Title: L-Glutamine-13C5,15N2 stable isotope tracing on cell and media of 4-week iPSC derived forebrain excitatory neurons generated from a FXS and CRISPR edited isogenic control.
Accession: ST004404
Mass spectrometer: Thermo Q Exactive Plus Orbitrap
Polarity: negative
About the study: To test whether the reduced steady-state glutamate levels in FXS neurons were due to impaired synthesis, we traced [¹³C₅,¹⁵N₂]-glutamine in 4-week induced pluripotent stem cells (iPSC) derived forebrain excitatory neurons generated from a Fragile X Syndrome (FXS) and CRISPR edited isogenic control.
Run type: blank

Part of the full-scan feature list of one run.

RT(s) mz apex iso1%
875 222.078 6.5e4 -
875 269.080 5.6e4 -
875 223.083 5.5e4 -
876 155.946 5.5e4 -
878 150.055 5.4e4 -
881 132.983 6.3e4 -
881 174.041 6.0e4 -
884 238.949 5.8e4 10
885 208.934 5.3e4 -
887 106.048 5.1e4 -
888 117.020 1.5e5 -
888 104.024 1.1e5 -
888 118.004 9.1e4 -
888 97.003 8.3e4 -
888 168.077 5.8e4 -
888 222.078 5.8e4 -
888 146.046 5.4e4 -
888 186.067 5.2e4 -
888 220.147 5.2e4 -
891 159.102 6.7e4 -
892 236.870 7.1e4 -
897 126.904 6.0e4 -
898 74.992 2.4e5 -
900 140.071 6.1e4 -
903 232.084 7.7e4 -
903 156.056 6.3e4 -
903 115.029 5.1e4 -
904 136.051 5.2e5 -
904 93.008 2.6e5 -
904 158.046 1.0e5 -
904 132.019 8.0e4 -
904 174.078 7.2e4 -
904 211.073 6.2e4 -
904 109.076 6.0e4 -
904 141.030 5.5e4 -
904 312.173 5.0e4 -
905 94.003 1.4e5 -
905 127.075 5.0e4 -
907 250.948 9.9e4 -
908 172.062 1.9e5 -
908 114.018 1.6e5 -
908 205.073 1.1e5 -
908 158.035 9.0e4 -
908 135.030 8.8e4 -
908 147.030 8.7e4 -
908 160.062 7.5e4 -
908 217.073 7.2e4 -
908 218.068 6.8e4 -
908 255.100 6.7e4 -
908 169.051 6.5e4 -
908 149.054 5.2e4 -
908 148.062 5.1e4 -
908 207.088 5.0e4 -
908 141.091 5.0e4 -
909 406.903 1.4e5 -
910 157.051 4.5e5 -
910 107.024 4.0e5 -
910 108.019 3.6e5 -
910 186.078 3.2e5 -
910 149.046 2.6e5 -
910 202.073 2.4e5 -
910 173.046 2.2e5 -
910 116.024 1.9e5 -
910 201.078 1.7e5 -
910 120.019 1.4e5 -
910 214.073 1.4e5 -
910 210.078 1.3e5 -
910 228.089 1.2e5 5
910 117.020 1.1e5 -
910 213.089 9.4e4 -
910 176.082 8.0e4 -
910 176.057 8.0e4 -
910 165.077 7.9e4 -
910 177.041 7.9e4 -
910 84.019 7.6e4 -
910 117.045 7.2e4 -
910 226.073 7.2e4 -
910 230.105 7.2e4 -
910 196.935 7.0e4 -
910 199.073 6.7e4 -
910 153.030 6.7e4 -
910 242.105 6.6e4 -
910 219.088 6.4e4 -
910 229.084 6.2e4 -
910 93.045 6.0e4 -
910 168.041 6.0e4 -
910 79.029 5.7e4 -
910 84.027 5.6e4 -
910 239.105 5.5e4 -
910 126.019 5.5e4 -
910 97.003 5.4e4 -
910 166.957 5.2e4 -
916 314.886 7.1e4 -
916 165.019 5.3e4 -
917 131.035 3.5e5 -
917 105.018 7.8e4 -
917 141.018 5.9e4 -
917 139.975 5.5e4 -
918 76.990 5.1e4 -
920 392.864 5.9e4 -
921 136.051 4.8e5 -
921 94.003 8.5e4 -
923 131.035 5.4e5 -
923 89.013 1.1e5 -
923 156.056 8.9e4 -
923 203.057 8.7e4 -
923 146.054 8.5e4 -
923 225.089 7.9e4 -
923 185.046 7.4e4 -
923 237.090 7.3e4 -
923 241.084 6.9e4 -
923 244.084 6.7e4 -
923 240.089 6.5e4 -
923 243.100 6.4e4 -
923 189.041 6.2e4 -
923 230.068 5.7e4 -
923 223.073 5.1e4 -
923 178.072 5.1e4 -
926 162.048 6.5e4 -
929 173.118 5.0e4 -
930 328.925 1.5e5 -
930 242.873 6.8e4 -
930 222.097 6.1e4 -
932 105.935 5.5e4 -
936 170.082 5.4e4 -
937 93.008 5.3e5 -
937 186.078 4.9e5 -
937 149.046 4.3e5 -
937 146.035 4.0e5 -
937 172.062 3.7e5 -
937 150.030 3.1e5 -
937 152.046 3.1e5 -
937 166.061 2.9e5 -
937 94.003 2.6e5 -
937 216.089 2.5e5 -
937 117.019 2.5e5 -
937 138.030 2.4e5 -
937 140.046 2.4e5 -
937 120.019 2.4e5 -
937 188.057 2.3e5 -
937 135.030 2.2e5 -
937 158.046 2.1e5 -
937 114.018 2.0e5 -
937 205.073 2.0e5 -
937 176.046 1.8e5 -
937 76.003 1.8e5 -
937 160.062 1.8e5 -
937 135.067 1.7e5 -
937 162.078 1.7e5 -
937 132.019 1.6e5 -
937 159.030 1.6e5 -
937 200.057 1.6e5 -
937 183.067 1.5e5 -
937 149.035 1.5e5 -
937 203.057 1.5e5 -
937 174.078 1.4e5 -
937 151.062 1.4e5 -
937 203.093 1.3e5 -
937 84.019 1.3e5 -
937 104.024 1.3e5 -
937 169.051 1.2e5 -
937 180.077 1.2e5 -
937 185.046 1.2e5 -
937 126.030 1.1e5 -
937 97.003 1.1e5 -
937 189.041 1.1e5 -
937 141.030 1.0e5 -
937 115.014 1.0e5 -
937 219.088 1.0e5 -
937 148.062 9.8e4 -
937 144.019 9.6e4 -
937 123.030 9.4e4 -
937 94.040 9.4e4 -
937 212.057 9.3e4 -
937 84.027 9.2e4 -
937 149.054 9.0e4 -
937 207.088 8.7e4 -
937 92.032 8.7e4 -
937 180.041 8.7e4 -
937 192.077 8.3e4 -
937 182.056 8.1e4 -
937 132.039 7.9e4 -
937 206.068 7.9e4 -
937 194.057 7.6e4 -
937 93.045 7.6e4 -
937 217.084 7.6e4 -
937 156.041 6.9e4 -
937 143.045 6.7e4 -
937 248.079 6.6e4 -
937 127.014 6.6e4 -
937 129.029 6.3e4 -
937 112.003 6.2e4 -
937 151.070 6.2e4 -
937 168.077 5.8e4 -
937 139.061 5.2e4 -
939 129.018 6.2e4 -
939 187.073 5.8e4 -
940 117.019 2.2e5 -
940 79.029 9.4e4 -
940 123.038 7.7e4 -
940 239.871 6.6e4 -
940 103.034 6.2e4 -
942 147.067 5.3e5 -
942 162.066 5.2e5 -
942 187.062 5.1e5 -
942 119.024 4.8e5 -
942 160.051 4.4e5 -
942 202.073 4.1e5 -
942 133.040 4.1e5 -
942 164.046 4.0e5 -
942 177.077 3.7e5 -
942 144.056 3.6e5 -
942 173.046 3.6e5 -
942 116.024 3.4e5 -
942 198.078 3.1e5 -
942 214.073 3.0e5 -
942 201.078 2.9e5 -
942 178.061 2.7e5 -
942 174.066 2.4e5 -
942 147.030 2.3e5 -
942 228.089 2.3e5 -
942 89.013 2.2e5 -
942 108.038 2.1e5 -
942 135.019 1.9e5 -
942 210.078 1.9e5 -
942 199.062 1.7e5 -
942 165.077 1.7e5 -
942 137.046 1.7e5 -
942 161.082 1.7e5 -
942 162.030 1.6e5 -
942 119.060 1.6e5 -
942 213.089 1.6e5 -
942 225.089 1.6e5 -
942 196.062 1.6e5 -
942 164.082 1.5e5 -
942 200.094 1.5e5 -
942 177.041 1.5e5 -
942 217.073 1.5e5 -
942 176.057 1.4e5 -
942 190.062 1.3e5 -
942 142.040 1.3e5 -
942 218.068 1.3e5 -
942 230.105 1.3e5 -
942 244.084 1.3e5 -
942 211.073 1.3e5 -
942 226.073 1.2e5 -
942 117.045 1.2e5 -
942 232.084 1.2e5 -
942 172.051 1.2e5 -
942 168.041 1.2e5 -
942 241.084 1.2e5 -
942 158.071 1.2e5 -
942 199.073 1.1e5 -
942 155.035 1.1e5 -
942 230.068 1.1e5 -
942 253.085 1.1e5 -
942 243.100 1.1e5 -
942 176.082 9.8e4 -
942 220.084 9.6e4 -
942 239.105 9.1e4 -
942 174.041 9.1e4 -
942 246.100 9.1e4 -
942 115.029 9.0e4 -
942 215.068 8.9e4 -
942 178.073 8.7e4 -
942 167.045 8.6e4 -
942 215.057 8.5e4 -
942 182.046 8.4e4 -
942 122.071 8.4e4 -
942 188.094 8.0e4 -
942 95.060 8.0e4 -
942 258.100 8.0e4 -
942 259.095 7.7e4 -
942 224.094 7.7e4 -
942 231.089 7.5e4 -
942 137.054 7.3e4 -
942 149.082 7.2e4 -
942 164.065 7.2e4 -
942 223.074 7.2e4 -
942 221.068 7.1e4 -
942 257.079 7.0e4 -
942 229.073 6.7e4 -
942 145.040 6.7e4 -
942 271.095 6.5e4 -
942 257.116 6.5e4 -
942 164.057 6.4e4 -
942 245.079 6.4e4 -
942 188.082 6.3e4 -
942 201.089 6.3e4 -
942 119.043 6.3e4 -
942 251.105 6.1e4 -
942 175.025 5.8e4 -
942 256.084 5.7e4 -
942 242.068 5.7e4 -
942 254.105 5.6e4 -
942 195.051 5.6e4 -
942 238.073 5.5e4 -
942 227.105 5.4e4 -
942 107.060 5.4e4 -
942 231.100 5.4e4 -
942 234.100 5.3e4 -
942 216.052 5.2e4 -
942 222.078 5.2e4 -
942 282.111 5.2e4 -
942 235.084 5.1e4 -
942 240.089 8.0e4 -
943 163.051 7.3e4 -
943 218.104 6.5e4 -
943 154.959 5.4e4 -
945 254.919 7.1e4 -
945 267.100 6.8e4 -
945 354.879 5.7e4 -
945 273.111 5.1e4 -
946 190.073 2.3e5 -
946 229.084 1.1e5 -
946 215.093 9.3e4 -
946 242.105 8.8e4 -
946 269.116 6.8e4 -
948 74.992 2.6e5 -
948 158.035 1.6e5 -
948 156.056 1.4e5 -
948 212.094 1.4e5 -
948 255.100 1.3e5 -
948 237.089 1.0e5 -
948 170.046 8.4e4 -
948 188.046 6.9e4 -
948 227.068 6.8e4 -
948 197.083 6.7e4 -
948 106.048 6.2e4 -
949 117.020 1.3e5 -
949 186.067 6.7e4 -
949 196.935 6.1e4 -
949 149.071 5.9e4 -
949 252.100 5.4e4 -
949 281.116 5.2e4 -
950 127.075 5.1e4 -
952 78.958 5.7e4 -
953 143.915 5.6e4 -
955 96.984 5.4e4 -
955 154.959 5.0e4 -
961 148.062 6.6e4 -
961 186.067 5.9e4 -
961 164.057 5.2e4 -
961 246.930 1.6e5 -
962 117.020 2.0e5 -
962 228.089 1.9e5 -
962 225.089 1.2e5 -
962 232.084 1.2e5 -
962 226.073 1.2e5 -
962 241.084 1.1e5 5
962 185.046 1.1e5 -
962 146.054 1.1e5 -
962 240.089 9.7e4 -
962 244.084 9.6e4 -
962 230.068 9.5e4 -
962 255.100 9.3e4 -
962 104.024 8.8e4 -
962 229.084 8.7e4 -
962 219.088 8.7e4 -
962 267.100 8.6e4 -
962 146.046 8.5e4 -
962 262.908 8.3e4 -
962 227.068 8.2e4 -
962 224.094 8.1e4 -
962 170.046 8.1e4 -
962 188.093 7.9e4 -
962 220.084 7.4e4 -
962 123.030 7.2e4 -
962 84.027 7.1e4 -
962 168.041 7.1e4 -
962 239.105 7.0e4 -
962 145.040 6.9e4 -
962 221.068 6.8e4 -
962 118.004 6.7e4 -
962 182.056 6.6e4 -
962 186.041 6.6e4 -
962 215.093 6.5e4 -
962 223.074 6.4e4 -
962 215.057 6.4e4 -
962 182.046 6.2e4 -
962 122.043 6.1e4 -
962 127.014 6.0e4 -
962 257.116 6.0e4 -
962 144.019 5.8e4 -
962 107.060 5.8e4 -
962 231.089 5.7e4 -
962 79.029 5.6e4 -
962 76.987 5.6e4 -
962 256.084 5.5e4 -
962 251.105 5.5e4 -
962 201.089 5.4e4 -
962 164.065 5.4e4 -
962 259.095 5.1e4 -
962 207.052 5.1e4 -
962 199.097 5.0e4 -
962 188.046 5.0e4 -
962 119.043 5.0e4 -
962 243.100 9.7e4 -
962 230.105 8.0e4 -
962 246.100 7.5e4 -
